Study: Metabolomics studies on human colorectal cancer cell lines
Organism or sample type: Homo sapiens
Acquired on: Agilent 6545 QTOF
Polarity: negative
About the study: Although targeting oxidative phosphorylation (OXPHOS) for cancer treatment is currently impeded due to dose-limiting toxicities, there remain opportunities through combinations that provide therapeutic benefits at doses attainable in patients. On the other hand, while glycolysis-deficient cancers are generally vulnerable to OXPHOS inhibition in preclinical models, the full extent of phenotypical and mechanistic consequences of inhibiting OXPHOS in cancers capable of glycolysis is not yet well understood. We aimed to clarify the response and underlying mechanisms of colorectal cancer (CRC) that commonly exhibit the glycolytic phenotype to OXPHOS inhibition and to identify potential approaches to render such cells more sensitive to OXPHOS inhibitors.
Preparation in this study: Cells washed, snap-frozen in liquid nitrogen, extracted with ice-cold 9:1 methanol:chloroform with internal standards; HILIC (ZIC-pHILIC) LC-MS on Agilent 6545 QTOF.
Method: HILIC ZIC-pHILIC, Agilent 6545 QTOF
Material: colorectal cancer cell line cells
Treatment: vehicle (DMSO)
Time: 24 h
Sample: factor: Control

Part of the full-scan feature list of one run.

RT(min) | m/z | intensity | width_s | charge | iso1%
14.97 | 483.730 | 2.4e3 | 15 | - | -
14.98 | 252.064 | 2.4e3 | 26 | - | -
14.98 | 325.205 | 2.3e3 | 33 | - | -
14.99 | 116.007 | 2.8e3 | 28 | - | -
15.00 | 353.100 | 2.6e3 | 18 | - | -
15.02 | 233.039 | 3.4e3 | 29 | - | -
15.02 | 544.990 | 2.9e3 | 9 | - | -
15.02 | 297.152 | 2.5e3 | 40 | - | -
15.02 | 247.456 | 2.2e3 | 4 | - | -
15.02 | 235.025 | 2.1e3 | 28 | - | -
15.03 | 603.989 | 2.4e3 | 22 | - | -
15.04 | 408.067 | 2.5e3 | 40 | - | -
15.05 | 281.002 | 3.9e3 | 64 | - | -
15.06 | 252.033 | 2.6e3 | 13 | - | -
15.07 | 237.142 | 6.6e3 | 95 | - | -
15.07 | 326.031 | 5.4e3 | 73 | - | -
15.07 | 292.911 | 3.1e3 | 3 | - | -
15.07 | 336.919 | 2.5e3 | 16 | - | -
15.07 | 358.880 | 2.2e3 | 50 | - | -
15.09 | 235.953 | 6.9e3 | 204 | - | -
15.09 | 100.934 | 3.4e3 | 156 | - | -
15.09 | 161.048 | 2.6e3 | 8 | - | -
15.09 | 144.061 | 2.3e3 | 170 | - | -
15.12 | 120.053 | 5.5e3 | 7 | - | -
15.12 | 171.012 | 3.5e3 | 109 | - | -
15.12 | 408.073 | 2.2e3 | 8 | - | -
15.13 | 331.001 | 3.3e3 | 30 | - | -
15.13 | 137.936 | 2.2e3 | 31 | - | -
15.16 | 164.038 | 4.6e3 | 21 | - | -
15.16 | 111.006 | 2.4e3 | 5 | - | -
15.17 | 418.098 | 4.4e3 | 11 | - | -
15.17 | 326.051 | 3.4e3 | 39 | - | -
15.18 | 137.986 | 8.2e3 | 151 | - | -
15.18 | 115.934 | 3.4e3 | 190 | - | -
15.18 | 478.062 | 2.2e3 | 28 | - | -
15.18 | 373.104 | 2.1e3 | 11 | - | -
15.20 | 189.035 | 3.7e3 | 16 | - | -
15.20 | 103.003 | 2.7e3 | 18 | - | -
15.20 | 344.043 | 2.4e3 | 7 | - | -
15.21 | 163.024 | 9.9e3 | 21 | - | -
15.21 | 163.040 | 4.7e3 | 28 | - | -
15.21 | 380.998 | 2.1e3 | 21 | - | -
15.22 | 311.188 | 3.0e3 | 33 | - | -
15.22 | 325.538 | 2.4e3 | 41 | - | -
15.22 | 526.067 | 2.2e3 | 38 | - | -
15.23 | 194.989 | 2.2e3 | 112 | - | -
15.25 | 313.951 | 7.1e3 | 43 | - | -
15.25 | 120.053 | 4.5e3 | 16 | - | -
15.25 | 228.931 | 3.2e3 | 34 | - | -
15.25 | 315.929 | 2.4e3 | 35 | - | -
15.25 | 288.994 | 2.1e3 | 14 | - | -
15.26 | 174.971 | 5.6e3 | 7 | - | -
15.26 | 247.452 | 2.3e3 | 9 | - | -
15.26 | 336.919 | 2.2e3 | 3 | - | -
15.27 | 560.900 | 6.6e3 | 7 | - | -
15.27 | 258.940 | 3.8e3 | 37 | - | -
15.27 | 526.040 | 3.5e3 | 39 | - | -
15.27 | 344.999 | 3.3e3 | 30 | - | -
15.27 | 408.066 | 2.4e3 | 29 | - | -
15.29 | 436.087 | 3.5e3 | 20 | - | -
15.29 | 314.930 | 3.0e3 | 26 | - | -
15.29 | 98.955 | 2.2e3 | 11 | - | -
15.30 | 544.992 | 3.1e3 | 11 | - | -
15.30 | 161.045 | 3.1e3 | 22 | - | -
15.31 | 127.026 | 5.3e3 | 22 | - | -
15.31 | 411.089 | 3.4e3 | 39 | - | -
15.31 | 346.991 | 2.1e3 | 16 | - | -
15.32 | 174.957 | 9.4e3 | 47 | - | -
15.32 | 281.002 | 3.6e3 | 30 | - | -
15.33 | 127.040 | 3.3e3 | 23 | - | -
15.33 | 234.925 | 3.1e3 | 9 | - | -
15.33 | 155.962 | 3.1e3 | 38 | - | -
15.33 | 325.204 | 3.0e3 | 28 | - | -
15.33 | 294.902 | 2.8e3 | 42 | - | -
15.33 | 234.952 | 2.2e3 | 5 | - | -
15.34 | 156.946 | 4.3e3 | 42 | - | -
15.34 | 189.033 | 3.5e3 | 3 | - | -
15.34 | 147.044 | 2.5e3 | 57 | - | -
15.35 | 435.106 | 5.1e3 | 31 | - | -
15.35 | 269.014 | 4.1e3 | 18 | - | -
15.37 | 194.905 | 3.4e3 | 90 | - | -
15.37 | 233.040 | 2.7e3 | 9 | - | -
15.37 | 139.999 | 2.2e3 | 47 | - | -
15.38 | 155.947 | 5.6e3 | 43 | - | -
15.39 | 353.079 | 6.7e3 | 43 | - | -
15.39 | 353.101 | 3.2e3 | 24 | - | -
15.40 | 138.000 | 4.5e3 | 217 | - | -
15.40 | 231.002 | 3.7e3 | 14 | - | -
15.41 | 96.990 | 3.9e3 | 6 | - | -
15.41 | 391.907 | 2.9e3 | 32 | - | -
15.41 | 526.068 | 2.6e3 | 24 | - | -
15.41 | 290.087 | 2.6e3 | 22 | - | -
15.42 | 337.926 | 5.0e3 | 14 | - | -
15.42 | 231.004 | 3.2e3 | 54 | - | -
15.42 | 361.006 | 2.9e3 | 27 | - | -
15.42 | 325.540 | 2.4e3 | 8 | - | -
15.44 | 326.033 | 5.0e3 | 18 | - | -
15.46 | 179.035 | 3.9e3 | 20 | - | -
15.46 | 113.024 | 3.0e3 | 22 | - | -
15.46 | 283.029 | 2.8e3 | 16 | - | -
15.46 | 242.051 | 2.5e3 | 13 | - | -
15.48 | 89.037 | 2.5e3 | 10 | - | -
15.49 | 310.922 | 3.2e3 | 9 | - | -
15.50 | 87.009 | 5.2e3 | 22 | - | -
15.50 | 191.063 | 4.5e3 | 20 | - | -
15.51 | 238.978 | 4.4e3 | 141 | - | -
15.51 | 166.070 | 2.8e3 | 23 | - | -
15.53 | 87.020 | 4.0e3 | 20 | - | -
15.53 | 187.061 | 2.7e3 | 32 | - | -
15.53 | 694.958 | 2.2e3 | 39 | - | -
15.55 | 179.055 | 7.3e3 | 22 | - | -
15.58 | 268.920 | 2.4e3 | 11 | - | -
15.58 | 303.545 | 2.1e3 | 13 | - | -
15.58 | 412.072 | 2.1e3 | 18 | - | -
15.59 | 89.025 | 5.6e3 | 28 | - | -
15.59 | 331.000 | 3.2e3 | 75 | - | -
15.59 | 89.037 | 2.6e3 | 11 | - | -
15.59 | 508.057 | 2.3e3 | 7 | - | -
15.60 | 283.034 | 3.2e3 | 7 | - | -
15.62 | 179.071 | 3.4e3 | 24 | - | -
15.62 | 121.030 | 2.5e3 | 57 | - | -
15.62 | 121.043 | 2.3e3 | 34 | - | -
15.64 | 252.033 | 4.7e3 | 24 | - | -
15.64 | 253.092 | 3.8e3 | 23 | - | -
15.64 | 309.122 | 2.7e3 | 9 | - | -
15.64 | 434.124 | 2.3e3 | 12 | - | -
15.65 | 766.105 | 6.4e3 | 18 | 1 | 28
15.65 | 344.040 | 3.2e3 | 57 | - | -
15.65 | 169.834 | 2.7e3 | 26 | - | -
15.66 | 287.911 | 9.8e3 | 35 | - | -
15.66 | 364.888 | 7.1e3 | 39 | - | -
15.66 | 191.017 | 3.4e3 | 165 | - | -
15.66 | 270.898 | 2.8e3 | 11 | - | -
15.67 | 312.926 | 2.6e3 | 4 | - | -
15.68 | 94.925 | 5.7e3 | 14 | - | -
15.68 | 168.851 | 5.0e3 | 34 | - | -
15.68 | 288.994 | 3.3e3 | 31 | - | -
15.68 | 253.110 | 2.5e3 | 11 | - | -
15.68 | 350.866 | 2.4e3 | 40 | - | -
15.69 | 434.097 | 5.1e3 | 20 | - | -
15.69 | 258.939 | 4.9e3 | 52 | - | -
15.69 | 255.821 | 2.8e3 | 13 | - | -
15.69 | 314.904 | 2.5e3 | 18 | - | -
15.69 | 433.067 | 2.2e3 | 248 | - | -
15.69 | 98.967 | 2.1e3 | 30 | - | -
15.70 | 209.951 | 7.6e3 | 30 | - | -
15.70 | 289.088 | 6.1e3 | 18 | - | -
15.70 | 382.549 | 4.2e3 | 18 | - | -
15.70 | 342.024 | 3.5e3 | 43 | - | -
15.70 | 171.832 | 2.4e3 | 30 | - | -
15.71 | 252.014 | 9.3e3 | 25 | - | -
15.71 | 234.925 | 7.4e3 | 5 | - | -
15.71 | 336.897 | 5.4e3 | 87 | - | -
15.71 | 257.937 | 4.6e3 | 25 | - | -
15.71 | 159.030 | 3.7e3 | 18 | - | -
15.71 | 494.990 | 3.3e3 | 9 | - | -
15.71 | 336.919 | 2.9e3 | 56 | - | -
15.71 | 150.889 | 2.8e3 | 22 | - | -
15.71 | 115.040 | 2.8e3 | 20 | - | -
15.71 | 312.927 | 2.7e3 | 14 | - | -
15.71 | 197.807 | 2.6e3 | 10 | - | -
15.71 | 332.914 | 2.4e3 | 16 | - | -
15.71 | 120.897 | 2.3e3 | 26 | - | -
15.71 | 344.065 | 2.3e3 | 23 | - | -
15.73 | 958.968 | 6.8e3 | 26 | - | -
15.73 | 287.930 | 4.8e3 | 37 | - | -
15.73 | 214.913 | 4.3e3 | 55 | - | -
15.73 | 330.918 | 3.0e3 | 21 | - | -
15.73 | 444.995 | 3.0e3 | 9 | - | -
15.74 | 92.928 | 6.4e3 | 18 | - | -
15.74 | 80.928 | 5.8e3 | 26 | - | -
15.74 | 134.865 | 4.9e3 | 26 | - | -
15.74 | 436.085 | 4.3e3 | 27 | 1 | 31
15.74 | 94.937 | 3.4e3 | 14 | - | -
15.74 | 92.940 | 3.3e3 | 20 | - | -
15.74 | 162.838 | 2.5e3 | 21 | - | -
15.74 | 176.825 | 2.3e3 | 30 | - | -
15.74 | 189.075 | 2.1e3 | 16 | - | -
15.75 | 288.973 | 6.5e3 | 38 | - | -
15.75 | 154.037 | 6.0e3 | 43 | - | -
15.75 | 174.843 | 3.4e3 | 32 | - | -
15.75 | 310.922 | 3.3e3 | 14 | - | -
15.75 | 212.946 | 2.6e3 | 9 | - | -
15.75 | 195.810 | 2.2e3 | 12 | - | -
15.75 | 347.099 | 2.1e3 | 32 | - | -
15.76 | 78.919 | 9.4e3 | 20 | - | -
15.76 | 174.828 | 7.1e3 | 32 | - | -
15.76 | 211.931 | 6.6e3 | 28 | - | -
15.76 | 212.930 | 5.3e3 | 30 | - | -
15.76 | 118.900 | 4.7e3 | 23 | - | -
15.76 | 132.867 | 3.9e3 | 26 | - | -
15.76 | 154.053 | 3.2e3 | 45 | - | -
15.76 | 257.819 | 3.1e3 | 13 | - | -
15.76 | 174.971 | 2.8e3 | 5 | - | -
15.77 | 170.848 | 7.4e3 | 34 | - | -
15.77 | 198.971 | 4.9e3 | 78 | - | -
15.77 | 418.098 | 4.8e3 | 18 | - | -
15.77 | 118.914 | 2.5e3 | 20 | - | -
15.78 | 172.846 | 5.9e3 | 34 | - | -
15.78 | 312.907 | 5.1e3 | 20 | - | -
15.78 | 196.903 | 3.8e3 | 49 | - | -
15.78 | 347.057 | 3.7e3 | 18 | - | -
15.78 | 268.920 | 2.9e3 | 9 | - | -
15.79 | 348.869 | 9.2e3 | 31 | - | -
15.79 | 268.900 | 6.1e3 | 31 | - | -
15.79 | 346.892 | 5.6e3 | 14 | - | -
15.79 | 366.885 | 3.7e3 | 39 | - | -
15.80 | 211.949 | 3.2e3 | 31 | - | -
15.80 | 189.038 | 2.3e3 | 18 | - | -
15.82 | 234.922 | 7.6e3 | 29 | - | -
15.82 | 234.940 | 4.1e3 | 20 | - | -
15.82 | 167.836 | 2.4e3 | 27 | - | -
15.83 | 190.031 | 7.6e3 | 591 | - | -
15.83 | 233.942 | 5.6e3 | 57 | - | -
15.83 | 189.033 | 2.2e3 | 7 | - | -
15.84 | 369.041 | 8.7e3 | 20 | - | -
15.84 | 289.908 | 5.5e3 | 30 | - | -
15.84 | 364.909 | 3.7e3 | 35 | - | -
15.84 | 326.051 | 3.5e3 | 24 | - | -
15.84 | 289.928 | 3.0e3 | 32 | - | -
15.84 | 268.009 | 2.4e3 | 22 | - | -
15.84 | 290.088 | 2.4e3 | 9 | - | -
15.84 | 517.064 | 2.1e3 | 30 | - | -
15.85 | 326.031 | 5.4e3 | 41 | - | -
15.85 | 368.044 | 4.2e3 | 19 | - | -
15.85 | 78.930 | 4.2e3 | 26 | - | -
15.85 | 290.907 | 3.2e3 | 38 | - | -
15.86 | 291.085 | 7.8e3 | 22 | - | -
15.87 | 270.898 | 3.0e3 | 20 | - | -
15.88 | 290.069 | 5.1e3 | 20 | - | -
15.88 | 369.064 | 4.6e3 | 20 | - | -
15.88 | 311.169 | 2.8e3 | 5 | - | -
15.91 | 139.015 | 3.5e3 | 72 | - | -
15.91 | 168.044 | 3.1e3 | 20 | - | -
15.92 | 268.921 | 2.8e3 | 16 | - | -
15.93 | 217.066 | 5.3e3 | 20 | - | -
15.93 | 494.991 | 2.7e3 | 9 | - | -
15.93 | 483.735 | 2.4e3 | 16 | - | -
15.94 | 138.019 | 2.1e3 | 22 | - | -
15.95 | 224.062 | 2.8e3 | 11 | - | -
15.96 | 213.087 | 3.1e3 | 20 | - | -
15.97 | 181.088 | 2.1e3 | 10 | - | -
15.99 | 222.065 | 6.6e3 | 18 | - | -
15.99 | 219.046 | 3.6e3 | 16 | - | -
15.99 | 269.014 | 2.7e3 | 23 | - | -
16.00 | 383.175 | 4.7e3 | 16 | - | -
16.00 | 222.082 | 3.3e3 | 18 | - | -
16.00 | 224.066 | 2.6e3 | 6 | - | -
16.00 | 235.025 | 2.1e3 | 12 | - | -
16.01 | 603.989 | 2.3e3 | 9 | - | -
16.02 | 326.035 | 4.8e3 | 8 | - | -
16.02 | 365.887 | 2.1e3 | 41 | - | -
16.03 | 344.999 | 3.3e3 | 43 | - | -
16.03 | 186.088 | 3.1e3 | 20 | - | -
16.03 | 173.045 | 3.0e3 | 9 | - | -
16.03 | 724.074 | 2.9e3 | 18 | - | -
16.04 | 540.077 | 7.7e3 | 19 | 1 | 27
16.04 | 234.922 | 7.1e3 | 4 | - | -
16.04 | 131.034 | 3.0e3 | 16 | - | -
16.04 | 383.197 | 2.3e3 | 17 | - | -
16.05 | 562.033 | 4.2e3 | 18 | 1 | 27
16.05 | 170.046 | 4.0e3 | 19 | - | -
16.06 | 234.940 | 4.2e3 | 4 | - | -
16.06 | 166.069 | 3.5e3 | 11 | - | -
16.06 | 87.057 | 2.5e3 | 20 | - | -
16.06 | 746.054 | 2.2e3 | 16 | - | -
16.08 | 195.067 | 7.0e3 | 43 | - | -
16.08 | 87.045 | 4.8e3 | 15 | - | -
16.08 | 237.140 | 4.6e3 | 4 | - | -
16.08 | 684.081 | 4.5e3 | 19 | 1 | 32
16.08 | 194.907 | 2.4e3 | 5 | - | -
16.10 | 181.071 | 4.2e3 | 20 | - | -
16.11 | 562.897 | 2.7e3 | 14 | - | -
16.11 | 214.931 | 2.4e3 | 57 | - | -
16.12 | 181.087 | 2.3e3 | 13 | - | -
16.12 | 408.066 | 2.1e3 | 14 | - | -
16.13 | 170.061 | 2.1e3 | 18 | - | -
16.14 | 310.901 | 9.2e3 | 70 | - | -
16.14 | 314.929 | 3.1e3 | 20 | - | -
16.14 | 294.900 | 2.9e3 | 19 | - | -
16.14 | 370.868 | 2.2e3 | 31 | - | -
16.15 | 435.105 | 2.7e3 | 12 | - | -
16.17 | 310.922 | 4.7e3 | 24 | - | -
16.17 | 257.935 | 2.6e3 | 12 | - | -
16.18 | 188.939 | 5.1e3 | 22 | - | -
16.18 | 360.068 | 2.6e3 | 17 | - | -
16.18 | 312.900 | 2.3e3 | 19 | - | -
16.19 | 234.924 | 7.8e3 | 17 | - | -
16.19 | 235.953 | 5.3e3 | 24 | - | -
16.19 | 111.001 | 2.9e3 | 20 | - | -
16.20 | 326.051 | 3.2e3 | 11 | - | -
16.20 | 235.971 | 2.8e3 | 26 | - | -
16.20 | 189.047 | 2.5e3 | 7 | - | -
16.20 | 311.902 | 2.2e3 | 22 | - | -
16.20 | 132.938 | 2.2e3 | 30 | - | -
16.20 | 188.955 | 2.1e3 | 32 | - | -
16.21 | 313.951 | 8.6e3 | 22 | - | -
16.21 | 292.911 | 7.5e3 | 23 | - | -
16.21 | 391.907 | 4.0e3 | 22 | - | -
16.21 | 156.959 | 4.0e3 | 7 | - | -
16.21 | 157.036 | 2.8e3 | 22 | - | -
16.21 | 256.114 | 2.6e3 | 20 | - | -
16.21 | 526.039 | 2.3e3 | 34 | - | -
16.22 | 156.946 | 6.2e3 | 16 | - | -
16.22 | 181.028 | 6.1e3 | 17 | - | -
16.22 | 233.039 | 4.1e3 | 57 | - | -
16.22 | 137.936 | 2.9e3 | 20 | - | -
16.22 | 152.996 | 2.5e3 | 11 | - | -
16.22 | 315.929 | 2.4e3 | 19 | - | -
16.22 | 193.005 | 2.3e3 | 20 | - | -
16.22 | 169.098 | 2.1e3 | 31 | - | -
16.23 | 352.098 | 9.1e3 | 17 | - | -
16.23 | 155.962 | 4.4e3 | 23 | - | -
16.23 | 430.973 | 3.1e3 | 174 | - | -
16.23 | 181.044 | 3.0e3 | 15 | - | -
16.23 | 274.880 | 2.8e3 | 18 | - | -
16.23 | 166.070 | 2.6e3 | 8 | - | -
16.23 | 157.050 | 2.3e3 | 16 | - | -
16.24 | 192.988 | 4.4e3 | 11 | - | -
16.24 | 562.898 | 3.8e3 | 10 | - | -
16.24 | 416.111 | 3.1e3 | 21 | - | -
16.24 | 125.001 | 2.8e3 | 19 | - | -
16.26 | 218.067 | 5.2e3 | 20 | - | -
16.26 | 293.890 | 3.8e3 | 16 | - | -
16.26 | 138.940 | 2.3e3 | 24 | - | -
16.26 | 218.084 | 2.3e3 | 22 | - | -
16.27 | 560.900 | 7.5e3 | 8 | - | -
16.27 | 197.022 | 3.4e3 | 21 | - | -
16.27 | 234.942 | 3.2e3 | 5 | - | -
16.27 | 444.996 | 3.1e3 | 5 | - | -
16.27 | 228.931 | 3.0e3 | 27 | - | -
16.27 | 60.993 | 2.6e3 | 19 | - | -
16.28 | 256.095 | 4.2e3 | 20 | - | -
16.29 | 144.045 | 4.4e3 | 59 | - | -
16.29 | 257.077 | 2.9e3 | 25 | - | -
16.30 | 339.902 | 6.4e3 | 64 | - | -
16.30 | 154.056 | 2.3e3 | 6 | - | -
16.31 | 694.957 | 2.3e3 | 45 | - | -
16.32 | 145.050 | 2.2e3 | 18 | - | -
16.33 | 281.002 | 3.9e3 | 46 | - | -
16.33 | 298.989 | 2.8e3 | 11 | - | -
16.35 | 238.996 | 2.1e3 | 8 | - | -
16.37 | 166.023 | 8.4e3 | 20 | - | -
16.37 | 120.053 | 6.0e3 | 84 | - | -
16.37 | 369.993 | 5.2e3 | 11 | - | -
16.37 | 259.110 | 3.1e3 | 12 | - | -
16.37 | 60.019 | 2.8e3 | 42 | - | -
16.37 | 166.071 | 2.5e3 | 5 | - | -
16.37 | 241.964 | 2.2e3 | 104 | - | -
16.38 | 239.022 | 2.7e3 | 37 | - | -
16.39 | 326.031 | 4.3e3 | 3 | - | -
16.39 | 339.924 | 2.9e3 | 66 | - | -
16.39 | 196.028 | 2.5e3 | 24 | - | -
16.40 | 233.020 | 7.2e3 | 59 | - | -
16.40 | 293.037 | 3.1e3 | 14 | - | -
16.40 | 140.033 | 2.9e3 | 16 | - | -
16.40 | 370.015 | 2.7e3 | 6 | - | -
16.41 | 259.090 | 5.9e3 | 12 | - | -
16.41 | 131.046 | 4.8e3 | 19 | - | -
16.41 | 234.922 | 3.4e3 | 7 | - | -
16.41 | 416.112 | 3.3e3 | 5 | - | -
16.41 | 444.995 | 3.2e3 | 32 | - | -
16.41 | 111.005 | 2.3e3 | 10 | - | -
16.41 | 257.930 | 2.2e3 | 6 | - | -
16.42 | 217.031 | 7.0e3 | 22 | - | -
16.42 | 173.061 | 5.4e3 | 11 | - | -
16.42 | 351.982 | 2.5e3 | 16 | - | -
16.42 | 374.094 | 2.5e3 | 24 | - | -
16.42 | 131.060 | 2.5e3 | 14 | - | -
16.44 | 416.088 | 8.2e3 | 57 | - | -
16.44 | 231.004 | 2.9e3 | 30 | - | -
16.44 | 116.928 | 2.5e3 | 46 | - | -
16.44 | 320.028 | 2.5e3 | 28 | - | -
16.45 | 293.175 | 4.2e3 | 60 | - | -
16.45 | 90.022 | 2.4e3 | 70 | - | -
16.45 | 491.078 | 2.2e3 | 14 | - | -
16.45 | 372.096 | 2.2e3 | 61 | - | -
16.46 | 215.050 | 8.4e3 | 36 | - | -
16.46 | 337.925 | 5.6e3 | 9 | - | -
16.46 | 189.034 | 4.6e3 | 52 | - | -
16.46 | 242.100 | 2.3e3 | 9 | - | -
16.47 | 191.017 | 3.0e3 | 57 | - | -
16.47 | 77.040 | 2.8e3 | 14 | - | -
16.47 | 218.065 | 2.7e3 | 3 | - | -
16.47 | 351.042 | 2.3e3 | 20 | - | -
16.47 | 581.957 | 2.2e3 | 124 | - | -
16.48 | 372.044 | 3.3e3 | 9 | - | -
16.48 | 353.100 | 2.4e3 | 51 | - | -
16.49 | 311.167 | 4.7e3 | 46 | - | -
16.49 | 87.057 | 3.0e3 | 21 | - | -
16.49 | 477.734 | 2.4e3 | 11 | - | -
16.50 | 283.029 | 8.8e3 | 48 | - | -
16.50 | 394.998 | 4.0e3 | 23 | - | -
16.50 | 494.992 | 3.1e3 | 17 | - | -
16.50 | 362.007 | 2.5e3 | 25 | - | -
16.50 | 717.055 | 2.4e3 | 14 | - | -
16.50 | 616.061 | 2.2e3 | 41 | - | -
16.50 | 469.095 | 2.1e3 | 15 | - | -
16.51 | 562.871 | 8.5e3 | 62 | - | -
16.51 | 333.050 | 6.8e3 | 18 | - | -
